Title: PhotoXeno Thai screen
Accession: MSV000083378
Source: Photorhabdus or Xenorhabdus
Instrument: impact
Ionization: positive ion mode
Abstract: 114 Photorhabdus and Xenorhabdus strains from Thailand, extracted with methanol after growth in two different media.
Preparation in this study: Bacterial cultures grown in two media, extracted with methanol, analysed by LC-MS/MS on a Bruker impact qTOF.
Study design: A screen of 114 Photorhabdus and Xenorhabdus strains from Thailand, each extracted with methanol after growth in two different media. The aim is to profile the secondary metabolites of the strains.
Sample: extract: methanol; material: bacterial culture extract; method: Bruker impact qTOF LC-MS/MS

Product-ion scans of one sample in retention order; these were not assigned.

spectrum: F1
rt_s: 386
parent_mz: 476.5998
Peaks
102.0664 ... 386;
111.0719 ... 51;
117.0909 ... 18;
124.0799 ... 350;
131.0700 ... 43;
133.0851 ... 999;
134.0892 ... 56;
144.0752 ... 37;
146.0929 ... 190;
155.0985 ... 372;
166.0895 ... 29;
168.1072 ... 86;
175.0962 ... 25;
177.1121 ... 643;
178.1159 ... 36;
188.1037 ... 28;
190.1196 ... 37;
199.1252 ... 214;
221.1383 ... 226;
243.1503 ... 99;
265.1639 ... 61;
309.1885 ... 27
END

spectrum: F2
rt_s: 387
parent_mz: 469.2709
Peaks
102.0660 ... 152;
124.0795 ... 248;
133.0855 ... 999;
144.0771 ... 114;
155.0977 ... 146;
166.0897 ... 217;
168.1076 ... 140;
177.1122 ... 318;
199.1264 ... 181;
221.1379 ... 150;
305.0963 ... 191;
353.2446 ... 216;
363.2466 ... 154;
368.9157 ... 146;
375.2536 ... 171;
378.9599 ... 285;
379.3005 ... 188;
381.2542 ... 171;
386.9262 ... 167;
387.2598 ... 175;
393.2632 ... 114;
406.2977 ... 170
END

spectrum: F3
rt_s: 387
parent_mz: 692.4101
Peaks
133.0853 ... 999;
155.0988 ... 112;
166.0919 ... 182;
177.1111 ... 464;
221.1369 ... 274;
350.2162 ... 124;
393.2125 ... 168;
406.9248 ... 139;
427.3085 ... 130;
428.8323 ... 143;
429.2688 ... 126;
490.3539 ... 122;
513.4009 ... 143;
525.2882 ... 130;
547.9147 ... 112;
597.8978 ... 356;
598.3958 ... 222;
635.3436 ... 116;
641.4016 ... 118;
646.9069 ... 130;
665.3660 ... 116;
669.9125 ... 124
END

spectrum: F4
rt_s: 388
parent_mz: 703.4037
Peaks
133.0852 ... 999;
144.0758 ... 125;
177.1111 ... 490;
221.1374 ... 144;
371.2274 ... 187;
379.2464 ... 142;
381.1086 ... 133;
394.9199 ... 145;
416.9308 ... 125;
422.9294 ... 117;
428.9359 ... 235;
429.3360 ... 112;
434.9425 ... 217;
435.2741 ... 153;
452.9565 ... 141;
455.2912 ... 169;
462.3031 ... 149;
462.7992 ... 193;
512.8949 ... 138;
597.8935 ... 411;
598.3975 ... 161;
645.9913 ... 122
END

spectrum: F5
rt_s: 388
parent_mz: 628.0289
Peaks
124.0805 ... 52;
131.0692 ... 51;
133.0854 ... 999;
134.0889 ... 85;
155.0689 ... 54;
155.0984 ... 71;
157.0845 ... 56;
175.0971 ... 65;
177.1120 ... 498;
195.1231 ... 50;
221.1396 ... 89;
239.1479 ... 68;
265.1641 ... 105;
283.1773 ... 90;
327.2028 ... 71;
352.9077 ... 61;
371.2277 ... 95;
393.2668 ... 55;
415.2553 ... 97;
459.2762 ... 50;
503.3082 ... 51;
628.0205 ... 52
END

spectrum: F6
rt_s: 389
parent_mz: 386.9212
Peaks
102.0657 ... 400;
124.0795 ... 450;
129.1015 ... 819;
133.0855 ... 999;
147.1121 ... 371;
155.0980 ... 692;
230.9612 ... 400;
248.9718 ... 352;
290.6979 ... 535;
308.9753 ... 492;
342.9035 ... 363;
343.2374 ... 363;
348.2362 ... 419;
352.9088 ... 498;
353.2403 ... 614;
363.2465 ... 456;
367.9236 ... 448;
373.9336 ... 476;
376.2458 ... 388;
379.9343 ... 371;
380.2491 ... 430;
381.9150 ... 735
END

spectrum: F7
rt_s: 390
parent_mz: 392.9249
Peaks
127.0386 ... 97;
129.1015 ... 155;
322.2313 ... 135;
338.2318 ... 272;
342.2325 ... 282;
346.2322 ... 120;
348.2358 ... 999;
348.9054 ... 227;
352.2151 ... 136;
352.2359 ... 380;
352.9060 ... 178;
354.2389 ... 294;
358.2391 ... 993;
358.9080 ... 267;
364.2425 ... 497;
364.9106 ... 161;
367.2161 ... 109;
370.2464 ... 299;
376.2500 ... 322;
382.2532 ... 402;
382.9222 ... 127;
388.2571 ... 135
END

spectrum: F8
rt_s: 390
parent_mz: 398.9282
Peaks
342.9039 ... 211;
343.2382 ... 140;
346.9040 ... 168;
347.2381 ... 110;
352.9073 ... 911;
353.2420 ... 553;
356.9073 ... 238;
357.2415 ... 154;
358.9109 ... 314;
359.2197 ... 111;
359.2444 ... 196;
362.9109 ... 999;
363.2453 ... 676;
368.9145 ... 689;
369.2486 ... 440;
374.2241 ... 104;
374.9178 ... 393;
375.2526 ... 268;
380.9215 ... 288;
381.2558 ... 186;
386.9252 ... 272;
387.2595 ... 201
END

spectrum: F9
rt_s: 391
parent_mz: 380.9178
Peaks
129.1012 ... 223;
133.0854 ... 134;
147.1125 ... 114;
261.1261 ... 132;
303.0986 ... 188;
310.8940 ... 122;
311.2312 ... 110;
312.2274 ... 121;
316.8991 ... 413;
317.2337 ... 253;
320.2126 ... 126;
320.9007 ... 265;
321.2328 ... 177;
326.9041 ... 999;
327.2391 ... 739;
332.9078 ... 709;
333.2405 ... 380;
338.9120 ... 312;
339.2441 ... 176;
363.0984 ... 414;
378.9633 ... 476;
379.2973 ... 468
END

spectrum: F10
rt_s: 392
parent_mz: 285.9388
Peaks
95.0845 ... 57;
97.1001 ... 48;
98.0971 ... 34;
107.0840 ... 38;
110.0585 ... 51;
120.0439 ... 210;
120.0798 ... 999;
121.0841 ... 90;
128.0696 ... 33;
129.1015 ... 350;
130.0860 ... 41;
147.1118 ... 66;
193.0962 ... 71;
206.1042 ... 38;
220.0877 ... 40;
221.0921 ... 236;
222.0954 ... 54;
236.1147 ... 45;
238.1219 ... 199;
241.1312 ... 76;
257.1980 ... 56;
275.2063 ... 46
END

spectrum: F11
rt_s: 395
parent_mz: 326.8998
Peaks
95.0841 ... 187;
120.0793 ... 159;
129.1015 ... 708;
134.9781 ... 161;
166.0869 ... 193;
185.1646 ... 965;
186.1680 ... 139;
213.1595 ... 999;
214.1635 ... 161;
250.1438 ... 203;
257.1967 ... 114;
266.2051 ... 223;
275.2064 ... 126;
284.8925 ... 165;
290.8957 ... 596;
291.2314 ... 348;
306.1465 ... 121;
312.2260 ... 127;
320.2162 ... 147;
322.7468 ... 225;
323.1739 ... 170;
323.2449 ... 181
END

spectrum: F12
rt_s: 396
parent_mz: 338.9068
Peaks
129.1016 ... 493;
130.0857 ... 79;
144.0441 ... 168;
147.1124 ... 92;
275.2081 ... 99;
290.8967 ... 103;
298.2003 ... 158;
304.2008 ... 89;
306.2246 ... 227;
310.2252 ... 96;
312.2286 ... 706;
312.8962 ... 116;
313.2060 ... 245;
313.7066 ... 99;
316.2286 ... 385;
316.8968 ... 118;
322.2317 ... 999;
322.9005 ... 215;
326.9030 ... 121;
328.2354 ... 630;
328.9044 ... 126;
334.2395 ... 176
END

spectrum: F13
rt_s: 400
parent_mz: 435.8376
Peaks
101.1057 ... 19;
102.0664 ... 45;
124.0804 ... 33;
129.1017 ... 186;
130.0854 ... 37;
133.0856 ... 56;
147.1125 ... 47;
155.0987 ... 18;
177.1126 ... 25;
257.1970 ... 71;
266.2043 ... 20;
275.2079 ... 48;
312.2899 ... 53;
322.2334 ... 15;
322.7451 ... 29;
385.2925 ... 23;
403.3021 ... 33;
417.8326 ... 16;
426.8362 ... 134;
427.3369 ... 77;
427.8378 ... 24;
435.8414 ... 999
END

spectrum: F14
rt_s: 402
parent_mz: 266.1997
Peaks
95.0837 ... 93;
104.0514 ... 111;
107.0851 ... 136;
119.0477 ... 86;
129.1013 ... 999;
130.0854 ... 133;
130.1041 ... 200;
135.1163 ... 235;
147.1126 ... 164;
168.0131 ... 114;
192.0918 ... 181;
205.1023 ... 101;
216.0137 ... 166;
220.0873 ... 224;
221.0952 ... 131;
222.0586 ... 271;
243.1830 ... 204;
246.0064 ... 385;
249.1747 ... 101;
257.1978 ... 245;
259.1989 ... 100;
264.0204 ... 97
END

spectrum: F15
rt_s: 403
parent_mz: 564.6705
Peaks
102.0663 ... 118;
124.0794 ... 137;
133.0856 ... 534;
145.0736 ... 47;
146.0920 ... 141;
155.0984 ... 201;
177.1129 ... 331;
190.1200 ... 52;
199.1257 ... 125;
221.1398 ... 157;
243.1517 ... 122;
265.1645 ... 67;
275.2095 ... 49;
328.2245 ... 47;
419.8302 ... 57;
420.3323 ... 61;
428.8347 ... 999;
429.3355 ... 486;
429.8374 ... 97;
435.8423 ... 122;
436.3429 ... 75;
560.9307 ... 70
END

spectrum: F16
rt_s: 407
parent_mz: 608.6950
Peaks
102.0661 ... 274;
117.0905 ... 63;
124.0800 ... 311;
131.0701 ... 67;
133.0854 ... 999;
134.0888 ... 46;
146.0932 ... 165;
155.0984 ... 414;
168.1070 ... 91;
177.1121 ... 659;
190.1195 ... 45;
199.1259 ... 308;
213.1591 ... 45;
221.1385 ... 397;
243.1519 ... 222;
265.1647 ... 173;
309.1897 ... 73;
326.2435 ... 832;
327.2460 ... 43;
439.3273 ... 638;
440.3296 ... 51;
601.8970 ... 64
END

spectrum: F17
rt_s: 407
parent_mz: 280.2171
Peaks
95.0838 ... 15;
105.0329 ... 12;
115.0853 ... 13;
129.1012 ... 53;
143.0477 ... 17;
165.0649 ... 12;
190.0788 ... 14;
192.0933 ... 128;
193.0972 ... 23;
203.0860 ... 72;
204.0913 ... 26;
205.1009 ... 184;
206.1052 ... 55;
220.0881 ... 999;
221.0924 ... 172;
231.0804 ... 35;
232.0853 ... 14;
235.1111 ... 176;
236.1145 ... 32;
257.1978 ... 18;
263.1075 ... 55;
264.1087 ... 22
END

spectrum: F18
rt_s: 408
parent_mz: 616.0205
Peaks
102.0656 ... 59;
124.0801 ... 50;
133.0853 ... 225;
144.0769 ... 60;
146.0928 ... 39;
155.0990 ... 44;
166.0900 ... 74;
177.1118 ... 118;
188.1022 ... 74;
199.1262 ... 31;
210.1169 ... 48;
213.1598 ... 38;
221.1376 ... 50;
232.1292 ... 50;
243.1530 ... 38;
326.2437 ... 999;
327.2467 ... 221;
439.3278 ... 793;
440.3303 ... 186;
441.3348 ... 41;
613.4077 ... 32;
616.0181 ... 43
END

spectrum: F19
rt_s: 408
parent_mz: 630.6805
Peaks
102.0667 ... 213;
117.0903 ... 79;
124.0801 ... 238;
133.0853 ... 999;
144.0762 ... 314;
146.0938 ... 135;
155.0979 ... 216;
166.0901 ... 466;
168.1064 ... 126;
175.0957 ... 76;
177.1119 ... 528;
188.1030 ... 345;
199.1246 ... 175;
210.1169 ... 204;
221.1375 ... 355;
232.1286 ... 243;
243.1507 ... 185;
254.1418 ... 180;
265.1648 ... 115;
276.1559 ... 85;
331.1935 ... 73;
630.6853 ... 433
END

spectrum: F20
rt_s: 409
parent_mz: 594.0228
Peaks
102.0664 ... 245;
124.0801 ... 627;
133.0842 ... 999;
144.0444 ... 249;
144.0744 ... 192;
146.0960 ... 196;
155.0989 ... 516;
168.1062 ... 222;
174.0556 ... 192;
177.1111 ... 443;
199.1277 ... 263;
221.1391 ... 384;
243.1509 ... 196;
250.1436 ... 239;
272.1259 ... 378;
321.0908 ... 210;
343.0725 ... 809;
435.8405 ... 253;
436.3453 ... 210;
471.8550 ... 283;
508.8499 ... 307;
590.8818 ... 261
END

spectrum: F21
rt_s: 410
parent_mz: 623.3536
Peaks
102.0660 ... 227;
117.0901 ... 81;
124.0799 ... 358;
133.0854 ... 999;
142.0863 ... 182;
146.0933 ... 312;
155.0986 ... 433;
156.1015 ... 232;
168.1064 ... 106;
177.1117 ... 745;
199.1255 ... 260;
221.1383 ... 386;
233.1633 ... 188;
243.1515 ... 258;
265.1648 ... 220;
343.0717 ... 82;
353.2094 ... 85;
388.2559 ... 146;
389.2279 ... 186;
492.3141 ... 91;
492.8224 ... 93;
502.3120 ... 126
END

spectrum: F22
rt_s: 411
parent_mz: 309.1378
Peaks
95.0844 ... 56;
98.0951 ... 31;
103.0537 ... 44;
110.0588 ... 52;
111.0429 ... 35;
129.1014 ... 118;
130.0643 ... 213;
130.0846 ... 31;
157.0760 ... 45;
169.0764 ... 115;
170.0829 ... 59;
171.0899 ... 39;
183.0917 ... 196;
184.0950 ... 35;
209.1278 ... 23;
231.0944 ... 41;
247.1232 ... 22;
248.1307 ... 409;
249.1337 ... 83;
261.1388 ... 309;
262.1436 ... 98;
309.1421 ... 999
END

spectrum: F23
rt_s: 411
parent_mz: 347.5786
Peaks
104.0515 ... 584;
129.1016 ... 842;
147.1125 ... 180;
188.1097 ... 506;
216.1053 ... 469;
298.1997 ... 146;
305.2069 ... 135;
313.2081 ... 204;
320.2128 ... 169;
320.9008 ... 927;
321.2352 ... 446;
324.8987 ... 266;
326.2442 ... 218;
326.9038 ... 233;
327.2386 ... 213;
329.1118 ... 163;
330.9033 ... 999;
331.2385 ... 571;
335.9099 ... 153;
336.9077 ... 321;
337.2437 ... 136;
341.9145 ... 158
END

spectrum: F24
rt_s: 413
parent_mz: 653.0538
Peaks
102.0664 ... 351;
117.0901 ... 63;
124.0802 ... 404;
131.0698 ... 59;
133.0853 ... 999;
146.0924 ... 167;
155.0981 ... 422;
166.0897 ... 55;
168.1072 ... 108;
175.0966 ... 58;
177.1120 ... 751;
178.1161 ... 60;
188.1036 ... 76;
190.1191 ... 73;
199.1245 ... 311;
221.1386 ... 515;
243.1511 ... 270;
265.1647 ... 261;
287.1826 ... 58;
309.1903 ... 95;
529.8790 ... 129;
530.3786 ... 53
END

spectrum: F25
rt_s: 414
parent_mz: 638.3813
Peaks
102.0660 ... 236;
117.0888 ... 108;
124.0811 ... 260;
133.0855 ... 999;
144.0765 ... 117;
146.0938 ... 185;
155.0984 ... 189;
166.0909 ... 193;
177.1116 ... 657;
188.1025 ... 163;
199.1250 ... 303;
221.1390 ... 303;
502.8598 ... 128;
503.3623 ... 163;
520.8703 ... 117;
521.3782 ... 140;
522.8667 ... 113;
529.8756 ... 120;
530.3774 ... 163;
530.8755 ... 114;
547.9207 ... 206;
554.9406 ... 109
END

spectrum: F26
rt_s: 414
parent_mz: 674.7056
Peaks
102.0661 ... 170;
117.0903 ... 134;
124.0800 ... 283;
133.0854 ... 999;
144.0760 ... 376;
155.0981 ... 157;
166.0905 ... 368;
177.1125 ... 751;
188.1033 ... 301;
199.1255 ... 169;
210.1155 ... 246;
221.1368 ... 373;
232.1303 ... 163;
243.1510 ... 311;
254.1421 ... 172;
265.1654 ... 204;
520.8716 ... 122;
521.3731 ... 129;
529.8774 ... 432;
530.3774 ... 382;
530.8779 ... 190;
674.7150 ... 263
END

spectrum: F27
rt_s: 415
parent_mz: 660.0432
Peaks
102.0657 ... 265;
124.0791 ... 185;
133.0856 ... 743;
144.0752 ... 227;
155.0987 ... 265;
166.0883 ... 220;
168.1062 ... 186;
177.1112 ... 386;
188.1013 ... 157;
199.1280 ... 145;
210.1161 ... 146;
221.1380 ... 356;
265.1656 ... 221;
381.1082 ... 152;
449.3519 ... 164;
495.8528 ... 427;
513.8622 ... 276;
522.8685 ... 999;
523.3688 ... 436;
523.8692 ... 210;
529.8758 ... 392;
530.3773 ... 251
END

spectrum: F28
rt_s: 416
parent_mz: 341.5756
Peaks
121.0641 ... 115;
129.1021 ... 338;
131.0482 ... 90;
150.1293 ... 152;
181.0999 ... 126;
185.1654 ... 114;
196.1326 ... 203;
213.1597 ... 123;
220.1679 ... 998;
249.0904 ... 353;
250.0935 ... 96;
251.1753 ... 380;
276.7105 ... 950;
277.2106 ... 284;
294.1845 ... 111;
310.1438 ... 204;
326.2435 ... 999;
326.9054 ... 106;
327.2458 ... 179;
330.2299 ... 126;
332.9061 ... 111;
333.2433 ... 86
END

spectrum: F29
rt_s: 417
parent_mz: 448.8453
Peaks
95.0847 ... 13;
101.1068 ... 15;
129.1016 ... 202;
130.0862 ... 38;
130.1040 ... 19;
133.0849 ... 14;
147.1122 ... 54;
240.1715 ... 12;
257.1975 ... 77;
266.2021 ... 18;
275.2071 ... 60;
322.7447 ... 27;
338.3053 ... 34;
339.3085 ... 14;
385.2917 ... 24;
403.3024 ... 26;
430.8396 ... 20;
431.3365 ... 13;
439.8442 ... 150;
440.3449 ... 84;
440.8443 ... 24;
448.8493 ... 999
END

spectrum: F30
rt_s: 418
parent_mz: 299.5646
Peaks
95.0844 ... 200;
97.1001 ... 41;
101.1066 ... 106;
109.0999 ... 115;
129.1015 ... 999;
130.0851 ... 153;
130.1047 ... 66;
147.1126 ... 187;
240.1710 ... 53;
257.1969 ... 280;
258.1914 ... 74;
260.8614 ... 40;
266.2024 ... 261;
266.7049 ... 73;
274.8778 ... 67;
275.2078 ... 279;
276.2092 ... 62;
279.8829 ... 54;
280.8806 ... 69;
281.2147 ... 65;
285.8878 ... 69;
293.8987 ... 67
END
